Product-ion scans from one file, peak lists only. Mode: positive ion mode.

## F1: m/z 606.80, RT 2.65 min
372.76:13 374.70:9 487.75:13 488.55:59 489.72:32 490.52:100 491.75:16 546.60:11 547.68:15 548.57:27 549.76:9 551.20:7 569.74:14 570.67:11

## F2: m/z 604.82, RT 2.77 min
370.74:10 372.72:12 484.64:8 485.72:15 486.57:46 487.73:27 488.53:100 489.63:18 544.59:11 545.71:16 546.54:26 547.75:11 567.74:11 568.65:14

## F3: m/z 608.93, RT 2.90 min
372.74:8 374.70:13 488.49:13 489.72:21 490.54:82 491.71:47 492.54:100 493.66:22 548.58:15 549.73:21 550.65:35 551.87:19 571.69:15 572.67:15

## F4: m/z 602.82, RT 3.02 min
370.75:11 482.66:16 483.71:29 484.63:68 485.73:46 486.60:100 487.75:17 541.74:10 542.65:18 543.77:24 544.64:44 545.80:14 565.72:17 566.73:19

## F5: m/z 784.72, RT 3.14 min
550.46:10 664.34:15 665.53:12 666.35:88 667.58:28 668.36:100 669.57:16 716.46:6 724.25:21 725.48:10 726.30:42 727.51:7 747.52:8 748.53:12

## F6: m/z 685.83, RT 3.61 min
566.56:56 567.67:16 568.53:100 569.68:24 570.55:53 616.47:10 624.51:16 626.58:35 627.70:12 628.60:21 646.52:10 648.53:34 649.63:10 650.60:17

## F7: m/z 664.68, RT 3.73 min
430.69:13 432.70:10 544.61:8 545.71:16 546.51:55 547.65:31 548.47:100 549.60:17 604.57:13 605.66:15 606.51:32 607.71:11 627.65:13 628.61:11

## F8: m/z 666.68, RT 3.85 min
432.68:14 546.46:11 547.66:19 548.47:72 549.64:40 550.49:100 551.72:19 598.55:8 606.49:14 607.61:18 608.53:36 609.75:11 629.63:18 630.62:15

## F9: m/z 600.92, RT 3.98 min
366.78:13 480.73:13 481.71:20 482.61:84 483.72:52 484.63:100 485.69:24 540.62:17 541.72:28 542.62:39 543.80:13 563.72:17 564.64:19 565.77:9

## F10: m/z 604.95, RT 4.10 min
370.73:11 372.72:11 484.69:8 485.76:18 486.62:48 487.76:30 488.52:100 489.67:19 544.63:13 545.71:18 546.57:32 547.75:10 567.75:11 568.65:14

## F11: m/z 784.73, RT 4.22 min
548.52:7 550.59:10 664.46:13 665.53:11 666.35:85 667.56:30 668.37:100 669.50:15 716.42:8 724.22:23 725.48:9 726.33:43 747.57:9 748.54:9

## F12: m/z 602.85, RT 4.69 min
370.76:11 482.65:16 483.73:28 484.65:68 485.75:55 486.62:100 487.80:17 541.73:11 542.66:18 543.76:24 544.61:40 545.79:17 565.74:17 566.69:20

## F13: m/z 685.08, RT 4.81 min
565.66:27 566.58:76 567.68:63 568.56:100 569.69:38 616.47:23 624.54:19 625.67:26 626.57:39 627.62:22 646.56:17 647.65:19 648.55:41 649.69:13

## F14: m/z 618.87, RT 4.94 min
386.91:15 492.57:14 499.65:25 500.64:59 501.75:54 502.69:100 503.79:28 550.54:29 558.70:23 559.74:29 560.66:54 561.76:19 581.75:18 582.71:27

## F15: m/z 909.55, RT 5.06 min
515.08:79 516.08:100 517.19:18 782.34:18 790.31:47 791.53:22 792.43:93 793.50:33 794.38:50 850.37:50 851.43:23 852.38:32 872.42:34 890.35:19

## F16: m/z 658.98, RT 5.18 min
424.72:14 538.57:9 539.66:27 540.59:82 541.70:67 542.58:100 543.68:32 598.61:19 599.68:26 600.55:36 601.70:18 621.66:21 622.60:22 623.75:10

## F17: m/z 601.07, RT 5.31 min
366.83:11 480.73:13 481.78:11 482.61:86 483.77:38 484.62:100 485.70:31 540.63:21 541.81:22 542.60:39 543.80:16 563.77:15 564.67:19 565.81:11

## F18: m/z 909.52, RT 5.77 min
515.08:83 516.09:96 517.22:17 782.35:20 790.32:47 791.43:25 792.41:100 793.47:35 794.46:52 850.38:53 851.41:25 852.36:31 872.45:36 890.10:16

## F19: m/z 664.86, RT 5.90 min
430.70:15 432.58:10 545.66:16 546.49:56 547.65:33 548.48:100 549.74:20 604.54:11 605.63:17 606.51:33 607.65:12 627.65:13 628.62:12 629.66:7

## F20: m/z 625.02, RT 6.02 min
505.74:23 506.63:57 507.74:50 508.63:100 509.70:28 556.55:15 564.63:22 565.75:25 566.65:45 567.79:18 586.63:15 587.78:16 588.62:49 589.74:13

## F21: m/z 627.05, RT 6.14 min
392.84:12 507.73:21 508.62:66 509.73:50 510.66:100 511.82:28 558.44:16 566.65:24 567.76:26 568.62:41 569.66:27 588.67:18 589.73:20 590.64:36

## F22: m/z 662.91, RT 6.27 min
428.74:8 430.72:13 542.58:10 543.65:21 544.56:53 545.71:42 546.48:100 547.70:21 602.55:12 603.68:18 604.55:32 605.73:11 625.70:11 626.64:16

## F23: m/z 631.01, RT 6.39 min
511.73:29 512.66:61 513.71:44 514.57:100 515.78:37 562.50:12 570.64:22 571.68:31 572.57:49 573.76:22 592.56:13 593.75:16 594.53:52 595.76:12

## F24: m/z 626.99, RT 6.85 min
507.70:23 508.63:76 509.71:55 510.64:100 511.76:35 558.52:21 566.65:30 567.75:31 568.63:42 569.78:25 588.72:17 589.72:20 590.61:35 591.74:13

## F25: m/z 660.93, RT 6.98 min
427.89:8 428.72:8 540.61:14 541.68:25 542.57:64 543.67:50 544.56:100 545.68:24 600.55:16 601.67:22 602.57:30 603.74:14 623.66:18 624.65:20

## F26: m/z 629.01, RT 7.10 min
508.70:12 509.76:24 510.68:67 511.73:62 512.64:100 513.77:29 560.56:14 568.64:20 569.72:37 570.62:41 571.79:23 590.69:13 591.73:17 592.56:41

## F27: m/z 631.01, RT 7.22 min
511.71:29 512.65:71 513.75:52 514.60:100 515.76:35 562.57:14 570.62:20 571.73:36 572.60:50 573.63:27 592.49:14 593.70:13 594.51:57 595.75:13

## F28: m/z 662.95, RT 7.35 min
430.72:12 542.64:9 543.67:21 544.56:49 545.65:34 546.48:100 547.66:22 602.61:13 603.71:18 604.54:30 605.66:13 625.68:12 626.64:14 627.69:8

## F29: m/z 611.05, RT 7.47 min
490.62:21 491.71:35 492.54:100 493.71:64 494.60:91 495.78:30 542.58:14 550.66:27 551.77:39 552.62:48 553.78:23 573.72:20 574.68:26 575.77:12

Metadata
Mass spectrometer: LTQ FT
Run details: material: A549 epithelial cells; run type: medium control; method: nanoDESI scan range 600-1200 m/z; time: 24 hours
Data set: A549 Epithelial cell Bacteria Interaction NanoDESI-MS/MS
